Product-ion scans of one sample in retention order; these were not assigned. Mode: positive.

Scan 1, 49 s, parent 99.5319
(79.018 4128)
(88.023 10000)
(97.027 3367)

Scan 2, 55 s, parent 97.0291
(87.007 10000)

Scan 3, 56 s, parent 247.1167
(170.963 1555)
(188.971 1326)
(203.025 867)
(205.038 884)
(221.906 1702)
(230.934 1964)
(232.731 1015)
(232.951 1310)
(239.941 4878)
(247.117 10000)

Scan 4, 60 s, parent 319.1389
(188.922 607)
(196.913 1226)
(236.869 945)
(236.908 710)
(248.940 854)
(260.912 779)
(288.886 693)
(308.906 1644)
(317.194 607)
(319.136 10000)

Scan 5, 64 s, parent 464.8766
(314.856 3726)
(350.879 5464)
(352.874 2478)
(368.884 8120)
(374.816 2620)
(392.841 3445)
(428.855 8154)
(446.862 9229)
(448.860 2583)
(464.880 10000)

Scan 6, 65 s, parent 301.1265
(213.925 1180)
(221.065 1357)
(223.908 1273)
(236.907 1117)
(248.941 1942)
(250.947 1388)
(258.233 1378)
(283.175 1482)
(284.908 1242)
(301.127 10000)

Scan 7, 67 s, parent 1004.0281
(424.759 786)
(721.601 778)
(831.770 645)
(885.699 770)
(889.113 645)
(943.988 10000)
(944.107 505)
(944.986 1749)
(945.121 809)
(958.571 552)

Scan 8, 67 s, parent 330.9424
(249.914 3035)
(258.892 2817)
(276.900 3843)
(276.942 3232)
(294.916 3013)
(296.910 3340)
(300.937 2708)
(312.925 10000)
(313.207 2576)
(313.925 3254)

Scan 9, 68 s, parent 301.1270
(198.966 858)
(233.895 720)
(242.929 1065)
(257.110 628)
(268.954 966)
(278.915 912)
(282.918 636)
(291.903 1042)
(294.942 598)
(301.128 10000)

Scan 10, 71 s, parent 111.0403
(81.519 3796)
(81.616 1627)
(88.028 5527)
(90.530 4001)
(97.027 3389)
(98.512 5967)
(99.449 509)
(99.530 10000)
(102.799 949)
(108.537 3459)

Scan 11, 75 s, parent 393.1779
(195.125 4688)
(303.879 4858)
(308.902 7741)
(329.908 7628)
(338.890 6837)
(352.876 4688)
(368.388 5085)
(373.899 5422)
(374.904 10000)
(375.854 5255)

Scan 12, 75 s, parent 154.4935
(100.992 7354)
(119.039 7766)
(124.975 10000)
(125.070 6197)
(127.009 7274)
(128.109 7766)
(133.980 6610)
(138.993 4545)
(142.983 7354)

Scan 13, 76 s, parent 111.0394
(79.015 1499)
(87.004 1279)
(88.024 10000)
(91.021 959)
(97.029 4500)
(100.015 1069)

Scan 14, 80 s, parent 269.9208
(145.086 3496)
(194.904 3311)
(198.927 3713)
(203.910 2517)
(212.918 2920)
(230.927 3352)
(234.951 10000)
(250.936 3381)
(252.962 8330)
(253.958 2158)

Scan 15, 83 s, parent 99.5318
(75.009 2661)
(79.018 6426)
(88.023 10000)
(97.032 2952)

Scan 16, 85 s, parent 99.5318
(79.017 3083)
(87.003 1898)
(88.023 10000)
(91.031 2408)
(97.029 8740)

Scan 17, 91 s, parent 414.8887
(325.823 5366)
(332.361 5781)
(332.856 6328)
(342.842 5596)
(350.857 5186)
(350.879 6011)
(366.880 8164)
(368.869 5415)
(396.883 10000)
(414.894 5093)

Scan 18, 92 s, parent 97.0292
(96.992 2485)
(97.007 10000)
(97.091 1182)

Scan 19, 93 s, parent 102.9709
(84.960 10000)
(88.023 7075)
(90.020 2446)
(92.040 2252)
(97.027 2766)
(99.026 1489)
(102.971 5552)

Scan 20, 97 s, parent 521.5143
(211.955 2651)
(232.931 3748)
(329.976 2507)
(330.980 2969)
(428.840 3892)
(451.985 3516)
(482.829 3604)
(498.487 8413)
(507.499 10000)
(508.014 7666)

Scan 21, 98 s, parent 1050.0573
(129.052 10000)
(129.118 1047)
(130.058 977)
(649.983 930)
(756.669 1244)
(766.192 953)
(805.882 1698)
(928.923 953)
(954.071 872)
(1005.954 1523)

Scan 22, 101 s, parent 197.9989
(120.983 4883)
(156.970 2383)
(174.972 10000)
(175.975 3945)
(178.978 6562)
(180.955 2148)
(181.990 2734)
(185.053 2852)
(191.940 4805)
(194.989 2578)

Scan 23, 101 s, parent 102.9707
(81.521 946)
(84.960 10000)
(85.964 869)
(90.526 2046)
(99.533 2220)
(102.971 4121)

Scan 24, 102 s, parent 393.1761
(201.011 756)
(216.936 778)
(285.839 845)
(320.828 941)
(336.861 1037)
(337.874 756)
(349.864 837)
(354.883 2059)
(357.886 1548)
(393.176 10000)

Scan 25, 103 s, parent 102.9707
(79.522 1198)
(81.521 1174)
(84.960 10000)
(88.027 1809)
(90.526 4719)
(91.543 1394)
(97.028 1370)
(99.531 2140)

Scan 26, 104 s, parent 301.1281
(239.930 737)
(255.875 884)
(255.919 675)
(269.922 978)
(282.000 954)
(282.950 706)
(283.895 1008)
(287.923 706)
(290.901 760)
(301.126 10000)

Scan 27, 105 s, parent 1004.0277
(84.908 502)
(722.097 638)
(861.562 663)
(878.107 485)
(922.017 468)
(943.906 1973)
(943.992 10000)
(944.992 3325)
(945.096 459)
(945.986 646)

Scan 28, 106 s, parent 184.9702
(106.962 3750)
(115.968 2014)
(124.975 3213)
(133.979 3958)
(142.984 4514)
(143.998 3855)
(145.118 1858)
(166.985 3315)
(172.964 1909)
(184.970 10000)

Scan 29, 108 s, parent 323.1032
(145.019 485)
(189.049 519)
(207.057 1053)
(233.067 1394)
(233.899 477)
(251.084 1927)
(277.096 10000)
(278.101 1322)
(295.103 1394)
(323.099 1095)

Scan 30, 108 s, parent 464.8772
(350.878 2913)
(368.881 7124)
(369.884 2700)
(374.816 3979)
(403.324 2622)
(410.841 7456)
(428.852 4739)
(446.861 3904)
(447.870 3184)
(464.876 10000)

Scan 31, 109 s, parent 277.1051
(196.072 1686)
(212.921 2125)
(216.943 1937)
(221.921 1447)
(234.953 10000)
(250.932 1774)
(252.960 3020)
(258.965 1862)
(266.953 3787)
(277.105 6855)

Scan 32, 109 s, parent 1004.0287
(87.059 754)
(734.178 645)
(747.116 706)
(794.322 768)
(843.117 569)
(874.974 679)
(921.611 576)
(933.575 754)
(943.988 10000)
(945.004 2886)

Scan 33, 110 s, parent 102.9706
(84.960 10000)
(87.979 1449)
(88.023 4507)
(94.991 3721)
(102.971 1306)

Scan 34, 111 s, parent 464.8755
(314.859 5029)
(351.884 4429)
(368.884 4714)
(392.843 4087)
(394.819 3914)
(410.839 5884)
(428.858 10000)
(446.860 8828)
(447.869 5771)
(464.880 8174)

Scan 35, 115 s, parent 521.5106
(320.929 2944)
(355.890 2893)
(358.908 2742)
(398.868 2766)
(444.814 3325)
(454.928 4949)
(498.496 10000)
(507.502 6470)
(508.007 6421)
(508.543 2920)

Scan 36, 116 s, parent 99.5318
(79.019 8242)
(88.024 5010)
(97.028 10000)

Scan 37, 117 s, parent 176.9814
(115.000 1807)
(115.972 1965)
(116.975 1886)
(132.042 1965)
(138.964 2583)
(154.054 3091)
(157.961 1585)
(158.002 1633)
(158.966 3009)
(176.980 10000)

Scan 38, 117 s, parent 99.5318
(79.016 1853)
(88.023 10000)
(97.028 3997)

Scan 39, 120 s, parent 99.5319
(78.999 2413)
(79.019 4160)
(79.047 966)
(87.000 483)
(88.025 10000)
(97.029 3701)
(97.053 920)

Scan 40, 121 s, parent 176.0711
(121.028 383)
(125.005 444)
(141.050 401)
(153.046 494)
(154.057 1309)
(156.976 571)
(157.976 515)
(158.002 978)
(159.966 383)
(176.071 10000)

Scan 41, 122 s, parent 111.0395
(79.016 1445)
(87.005 7920)
(88.022 1272)
(97.030 10000)
(109.039 1329)

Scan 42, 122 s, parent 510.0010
(362.838 2089)
(368.862 2070)
(395.476 4897)
(425.317 2366)
(428.838 1830)
(437.796 1830)
(465.162 3530)
(478.976 1848)
(488.384 1886)
(507.503 10000)

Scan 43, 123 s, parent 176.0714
(106.990 977)
(118.965 754)
(132.043 668)
(148.061 656)
(154.057 1626)
(156.974 995)
(157.961 903)
(158.971 928)
(159.965 1021)
(176.071 10000)

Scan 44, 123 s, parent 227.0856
(128.045 1616)
(131.033 1088)
(144.043 1036)
(152.041 1088)
(181.060 1429)
(183.939 1212)
(196.072 1109)
(207.054 1078)
(212.073 1378)
(227.087 10000)

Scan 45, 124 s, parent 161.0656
(84.965 336)
(120.981 266)
(125.985 326)
(126.045 675)
(132.046 245)
(139.050 692)
(143.997 1854)
(148.058 575)
(152.064 283)
(161.065 10000)

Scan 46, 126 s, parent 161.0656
(84.959 532)
(113.965 272)
(120.982 186)
(126.044 739)
(139.051 2104)
(141.959 184)
(143.074 198)
(143.998 1197)
(148.057 952)
(161.065 10000)

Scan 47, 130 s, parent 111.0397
(79.017 6040)
(87.001 2698)
(88.025 5420)
(90.006 3091)
(97.029 10000)
(100.032 3735)
(109.037 3203)

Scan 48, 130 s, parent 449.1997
(332.862 388)
(353.826 471)
(369.116 462)
(412.861 439)
(414.868 1404)
(415.915 448)
(432.875 448)
(439.170 540)
(446.864 619)
(449.198 10000)

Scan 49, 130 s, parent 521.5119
(282.052 1837)
(323.893 2423)
(404.499 1919)
(414.477 1708)
(451.991 2000)
(452.336 1902)
(498.484 3447)
(507.495 10000)
(507.995 2065)
(518.997 1854)

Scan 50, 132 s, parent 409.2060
(188.907 1117)
(315.214 880)
(323.858 968)
(359.870 779)
(360.898 786)
(368.879 1523)
(388.910 1212)
(389.896 1016)
(406.909 1070)
(409.206 10000)

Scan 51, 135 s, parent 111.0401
(79.019 8564)
(82.995 2600)
(87.004 7891)
(88.023 10000)
(97.031 6177)
(106.142 1437)
(111.043 3516)

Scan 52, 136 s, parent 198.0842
(128.965 811)
(138.969 649)
(145.054 1492)
(154.058 1313)
(160.934 850)
(167.071 1785)
(174.982 2505)
(176.074 827)
(176.985 673)
(198.084 10000)

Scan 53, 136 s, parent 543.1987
(347.099 1453)
(453.160 964)
(497.188 10000)
(498.198 1559)
(498.490 1582)
(498.990 721)
(499.206 445)
(507.497 1954)
(508.003 641)
(543.196 1132)

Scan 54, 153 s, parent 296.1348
(219.085 3494)
(230.932 2175)
(233.911 2365)
(255.098 2510)
(263.027 2175)
(276.932 2866)
(278.910 2971)
(278.939 2595)
(294.125 10000)
(296.133 9854)

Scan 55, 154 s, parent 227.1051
(139.052 261)
(161.067 454)
(174.073 187)
(183.077 675)
(189.044 298)
(205.091 1290)
(207.052 350)
(208.059 100)
(225.067 101)
(227.104 10000)

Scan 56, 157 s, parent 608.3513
(153.054 1516)
(259.120 2355)
(303.144 4775)
(315.137 2727)
(347.169 6177)
(391.197 10000)
(435.218 4111)
(559.293 7427)
(560.299 1923)
(608.347 2927)

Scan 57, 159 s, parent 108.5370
(78.221 516)
(87.009 4463)
(89.506 2827)
(90.524 2198)
(90.948 1346)
(97.029 1570)
(98.513 10000)
(108.536 2467)

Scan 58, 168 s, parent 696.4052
(153.057 2495)
(241.108 2064)
(285.137 4089)
(435.225 4285)
(479.249 10000)
(480.257 4070)
(523.266 2573)
(647.346 6763)
(648.357 2064)
(696.401 9531)

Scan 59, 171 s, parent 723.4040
(153.056 3340)
(241.106 3809)
(329.157 2791)
(347.170 5430)
(391.195 5605)
(435.224 10000)
(479.251 9360)
(480.255 2866)
(523.275 7012)
(691.369 4954)

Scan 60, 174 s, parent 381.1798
(182.073 1964)
(195.122 1583)
(217.105 1484)
(239.150 1639)
(277.096 1958)
(303.148 1201)
(336.907 975)
(347.164 1561)
(365.154 1011)
(381.181 10000)

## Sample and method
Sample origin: Homo sapiens
Acquired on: maXis
Preparation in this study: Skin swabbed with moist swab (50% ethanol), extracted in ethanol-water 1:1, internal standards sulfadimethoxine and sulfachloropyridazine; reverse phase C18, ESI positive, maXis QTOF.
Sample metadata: material: facial skin swab; clinical group: healthy; extract: ethanol-water 1:1; method: C18 reverse phase, ESI positive, maXis
Dataset: Shiseido skin samples
Repository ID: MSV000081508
